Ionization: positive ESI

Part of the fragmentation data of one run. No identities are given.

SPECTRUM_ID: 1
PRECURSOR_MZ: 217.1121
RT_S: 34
# Peak m/z  abundance (%)
98.9738  61
140.9941  61
158.0742  67
163.0646  75
173.0818  69
190.9552  75
195.0117  100
198.1140  78
199.0047  50
199.0962  61

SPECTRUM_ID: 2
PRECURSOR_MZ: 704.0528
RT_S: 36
# Peak m/z  abundance (%)
132.9893  6
271.0034  6
274.9320  5
296.8889  6
312.0886  5
387.0667  5
409.0545  5
425.2903  5
451.9199  6
482.1246  6
486.8458  5
537.1206  7
591.0637  8
605.5672  5
622.0331  12
643.9078  16
644.0068  100
645.0279  19
658.8487  6

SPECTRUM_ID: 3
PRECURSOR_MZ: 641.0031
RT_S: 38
# Peak m/z  abundance (%)
176.0990  29
244.9191  29
247.1017  30
247.9347  38
321.9783  35
349.0926  36
351.0376  42
391.0032  42
393.0925  45
451.0924  24
455.0568  33
492.8990  29
494.9957  33
505.4610  30
506.8235  24
564.5677  52
590.3704  41
593.7838  24
602.0176  100
641.0070  65

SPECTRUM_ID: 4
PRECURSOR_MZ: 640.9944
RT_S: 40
# Peak m/z  abundance (%)
302.0315  28
331.9532  25
352.9377  30
364.8943  33
368.0050  25
439.9749  33
442.9702  57
478.0292  33
492.8397  32
512.0640  25
518.8271  25
537.9992  29
539.9999  29
547.4715  23
549.3937  43
599.9516  23
602.0043  100

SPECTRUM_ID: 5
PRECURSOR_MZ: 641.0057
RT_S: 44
# Peak m/z  abundance (%)
191.0630  36
219.0131  30
241.0390  29
300.8623  30
337.1033  29
376.9628  24
400.9770  36
403.4703  33
405.0578  32
505.5175  39
506.8806  36
507.0999  29
517.9952  25
552.1548  26
567.7649  46
576.5795  34
582.0170  42
602.0256  100
602.9401  30
603.0200  45
622.0330  51
640.9973  79

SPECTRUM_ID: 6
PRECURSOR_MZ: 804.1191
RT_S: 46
# Peak m/z  abundance (%)
83.9744  5
139.0500  6
181.0843  20
183.1004  100
184.1029  18
185.1246  5
187.0628  7
202.9757  5
361.2864  7
362.1466  5
383.0782  5
386.3879  7
422.8604  6
425.0256  7
493.0997  5
574.3584  6
622.0306  12
644.0046  26
658.9266  5
694.1127  9
714.9527  5
751.0751  9

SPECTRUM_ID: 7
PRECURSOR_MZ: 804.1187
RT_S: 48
# Peak m/z  abundance (%)
181.0852  15
183.0655  5
183.0986  100
184.1030  17
277.0214  5
309.9820  7
325.4041  4
332.9320  5
332.9786  5
369.0573  6
370.1205  5
496.0800  5
522.3873  5
605.3751  5
610.8383  5
621.9722  6
622.0345  5
638.7408  5
638.9669  5
644.0045  5
677.9924  5
702.1110  5

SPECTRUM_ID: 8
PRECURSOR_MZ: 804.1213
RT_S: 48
# Peak m/z  abundance (%)
125.0956  5
128.9543  5
181.0860  20
181.9322  4
183.0652  7
183.1018  100
184.1032  26
185.0739  4
193.0189  5
275.0488  5
322.9745  4
429.0095  5
435.0199  5
436.5219  5
505.9448  4
570.9959  5
622.0309  12
644.0132  12
644.0795  5
646.0146  4
711.9627  4
713.1340  6

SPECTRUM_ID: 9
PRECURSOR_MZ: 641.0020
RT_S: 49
# Peak m/z  abundance (%)
129.0501  40
200.9635  22
228.9745  22
231.9332  42
326.9200  36
369.1178  22
374.0710  40
383.0913  25
389.9899  25
391.9775  31
430.3969  29
439.0390  24
463.0474  23
474.9332  24
513.4651  27
514.1289  33
527.0341  30
529.0156  30
538.9401  29
540.9771  23
602.0278  46
641.0069  100

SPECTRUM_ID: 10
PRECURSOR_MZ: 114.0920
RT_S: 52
# Peak m/z  abundance (%)
90.9483  10
114.0931  100

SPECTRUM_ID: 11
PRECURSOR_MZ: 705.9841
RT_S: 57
# Peak m/z  abundance (%)
87.0566  8
191.9550  7
270.9475  6
425.1767  6
429.4930  12
437.4865  8
462.9693  6
515.9207  8
550.3633  7
556.1411  9
556.6061  10
556.9723  6
582.0132  7
585.0228  7
615.9797  6
622.0435  9
640.9529  8
642.1135  7
644.0119  100
645.0026  19
658.1657  7
690.0040  7

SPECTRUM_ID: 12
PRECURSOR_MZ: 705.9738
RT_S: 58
# Peak m/z  abundance (%)
145.0081  6
235.9668  6
285.0006  9
289.9935  6
373.9583  9
389.0453  6
411.0501  6
425.0855  7
468.9529  7
482.9702  6
573.3130  9
583.9316  9
602.0312  9
615.7610  6
616.5773  9
621.4033  7
622.0265  11
641.0038  7
644.0129  100
645.0141  9
645.8588  8
705.9764  17

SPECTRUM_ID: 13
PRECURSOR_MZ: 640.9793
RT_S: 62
# Peak m/z  abundance (%)
140.0475  39
146.9931  31
245.9377  31
254.9245  44
283.1508  33
284.9725  35
315.0409  33
329.1484  37
336.9684  52
342.9012  37
476.0349  35
506.9249  50
511.5084  39
518.3865  31
549.5098  48
554.5054  37
579.1218  39
582.0189  100
584.0132  35
602.0173  80
622.0003  33
639.2197  37

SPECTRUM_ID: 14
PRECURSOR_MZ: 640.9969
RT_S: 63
# Peak m/z  abundance (%)
219.0236  25
247.9997  24
265.0028  18
298.0240  22
322.2008  22
345.3220  22
353.9573  26
358.0060  23
407.8486  23
440.8250  19
446.8688  20
469.1072  19
486.9354  27
502.0801  35
505.9863  22
546.1529  27
551.4464  34
578.4450  31
602.0037  62
602.0475  20
603.0239  29
640.9959  100

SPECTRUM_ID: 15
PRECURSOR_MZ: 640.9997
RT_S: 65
# Peak m/z  abundance (%)
209.9582  15
269.9243  14
271.9949  15
274.9372  19
279.9998  13
290.9935  14
330.9453  13
355.9287  14
384.0202  16
410.8459  15
427.1242  15
438.9967  26
439.0571  17
447.4910  18
470.4915  21
496.9115  16
510.5623  14
521.0681  18
554.0471  31
602.0291  51
616.6214  14
641.0037  100

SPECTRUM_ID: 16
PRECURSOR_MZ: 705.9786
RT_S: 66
# Peak m/z  abundance (%)
159.0045  7
259.0479  7
270.8402  7
291.0921  7
314.8812  9
348.0232  8
362.6590  7
375.0089  7
444.8876  7
521.9894  7
562.4072  8
566.5356  7
582.0119  7
591.8782  9
603.8829  8
621.9833  7
622.0189  9
643.9083  9
644.0121  100
644.5320  10
645.0030  12
705.9806  22

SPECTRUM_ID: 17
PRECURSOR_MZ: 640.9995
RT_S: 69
# Peak m/z  abundance (%)
160.8785  28
201.9825  39
287.9595  41
323.1206  34
324.0907  34
325.9840  32
327.9545  36
328.9979  30
373.9614  26
375.0107  53
384.7791  26
407.9621  36
433.9755  24
448.9344  27
483.9988  26
517.9803  45
522.0338  46
562.0427  30
577.9448  28
596.9763  27
602.0250  100
603.0375  49

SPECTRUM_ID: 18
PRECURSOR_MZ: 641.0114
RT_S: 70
# Peak m/z  abundance (%)
256.0760  28
265.9788  15
268.0206  17
329.9545  15
333.8890  20
414.1014  15
421.0241  29
439.0042  18
457.0024  26
497.0782  16
500.3827  21
501.9794  18
506.5250  18
510.9125  15
517.5441  18
549.0863  17
602.0247  44
602.9485  24
603.0087  26
630.9787  15
639.1093  18
641.0025  100

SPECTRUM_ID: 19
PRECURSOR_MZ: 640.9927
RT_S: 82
# Peak m/z  abundance (%)
118.0661  17
177.0701  14
196.9567  23
254.9739  19
340.8910  17
420.9644  17
445.5197  14
489.7978  24
517.9072  27
538.0328  16
543.5674  23
559.4498  20
561.8972  16
570.0507  29
578.1320  17
581.0015  14
597.9650  38
608.8459  15
622.0278  13
623.0715  15
632.7344  17
640.9988  100

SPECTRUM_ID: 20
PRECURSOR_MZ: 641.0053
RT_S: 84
# Peak m/z  abundance (%)
98.9775  10
247.9433  17
276.9868  16
305.8802  13
309.9516  14
329.1028  14
333.9541  14
336.9312  12
338.9837  12
371.2181  12
427.9747  19
455.8475  14
487.0829  12
521.9152  11
542.0191  23
556.4543  15
582.0248  12
602.0324  48
614.9903  13
622.0312  26
637.9625  11
641.0018  100

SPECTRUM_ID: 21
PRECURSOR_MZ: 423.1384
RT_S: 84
# Peak m/z  abundance (%)
81.0659  6
121.0633  10
123.0415  35
139.0398  43
145.0231  5
147.0451  16
165.0556  10
179.0676  6
225.1137  10
230.0046  9
237.0282  6
256.9373  6
265.1544  8
273.0817  9
280.9805  8
289.9443  8
291.0174  6
291.0454  6
291.0864  100
292.0865  9
333.9878  5
393.8541  7

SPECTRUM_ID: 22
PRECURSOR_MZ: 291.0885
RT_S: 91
# Peak m/z  abundance (%)
106.8728  10
119.0488  10
123.0406  20
139.0394  100
147.0462  8
161.0612  6
165.0445  8
166.0058  7
181.0440  10
189.0507  6
203.0729  5
222.9814  8
239.9007  7
275.0289  6
291.0870  23

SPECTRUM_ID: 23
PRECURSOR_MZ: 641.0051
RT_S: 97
# Peak m/z  abundance (%)
136.0495  24
317.0892  24
350.9096  18
356.0014  31
366.2406  30
370.9805  41
403.8768  25
423.0577  28
435.0690  31
462.9611  21
485.0239  22
513.0897  22
517.9839  18
521.9568  20
553.0229  22
555.0527  25
582.0111  22
602.0233  100
603.0134  34
615.1296  25
637.3748  33
641.0031  86

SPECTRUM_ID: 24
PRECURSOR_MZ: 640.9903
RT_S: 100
# Peak m/z  abundance (%)
180.9644  71
206.9424  82
208.0615  56
235.0521  88
265.9456  79
276.0236  62
298.7506  100
305.8862  53
312.8580  91
313.0406  65
321.8947  74
328.9338  53
412.1290  53
416.9676  56
514.5797  59
517.9976  59
562.0175  79
577.9196  88
588.9995  82
603.0225  85
604.0242  62
617.9734  71

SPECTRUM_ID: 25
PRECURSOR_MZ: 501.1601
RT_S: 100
# Peak m/z  abundance (%)
137.0611  6
155.9698  9
190.9719  10
234.9214  8
240.9349  6
248.9213  8
261.1134  10
263.0648  8
271.1024  6
316.9924  6
317.1242  7
334.9890  7
360.8712  11
364.7537  6
365.8447  6
415.1140  10
453.0730  6
456.9195  9
466.1420  8
484.4484  7
499.1314  8
501.1613  100

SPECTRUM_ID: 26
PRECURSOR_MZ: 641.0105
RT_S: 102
# Peak m/z  abundance (%)
115.0348  27
169.0574  31
247.0200  20
248.9885  38
287.0356  43
293.0350  22
309.9554  27
316.8934  17
349.9458  17
351.9602  23
375.1212  32
469.6684  17
470.8030  17
487.1252  16
497.1420  19
547.4458  23
569.9730  20
602.0396  57
617.9553  18
622.0222  18
632.0145  23
641.0046  100

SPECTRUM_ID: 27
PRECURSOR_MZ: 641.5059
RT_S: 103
# Peak m/z  abundance (%)
203.0464  25
219.9801  30
243.0171  41
279.0616  25
356.0129  27
371.9098  32
375.8710  30
387.8790  32
387.9664  31
405.9906  32
431.0115  32
436.4369  33
467.4415  47
488.9828  27
517.9920  33
533.6569  28
542.4377  32
563.1329  27
576.9299  32
602.0366  100
603.0273  28
636.7505  27

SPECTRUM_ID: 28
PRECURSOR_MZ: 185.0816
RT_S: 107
# Peak m/z  abundance (%)
95.0839  9
105.0208  8
110.9491  9
113.9596  9
119.0172  10
122.0380  9
136.0187  11
143.9884  14
149.9911  9
153.0514  30
154.0635  15
158.0044  11
161.0312  13
162.0338  18
163.0002  11
163.0716  9
164.0553  9
166.0668  12
168.0891  10
171.0110  10
175.0435  11
185.0824  100

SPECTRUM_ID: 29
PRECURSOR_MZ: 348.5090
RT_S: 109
# Peak m/z  abundance (%)
110.0368  5
125.0585  9
153.0568  27
154.0670  9
170.0549  9
185.0800  100
186.0877  11
187.0924  5
295.0910  4

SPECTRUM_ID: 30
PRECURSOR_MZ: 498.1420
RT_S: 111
# Peak m/z  abundance (%)
123.0379  13
137.0562  12
151.0435  12
153.0568  62
185.0811  100
186.0868  24
189.0063  12
207.0605  13
257.0638  16
264.0917  13
279.0304  11
303.0581  11
317.0819  31
342.9592  11
347.1375  14
348.1096  11
349.0963  15
381.2462  14
434.9781  18
439.1033  12
441.0428  12
498.1464  51
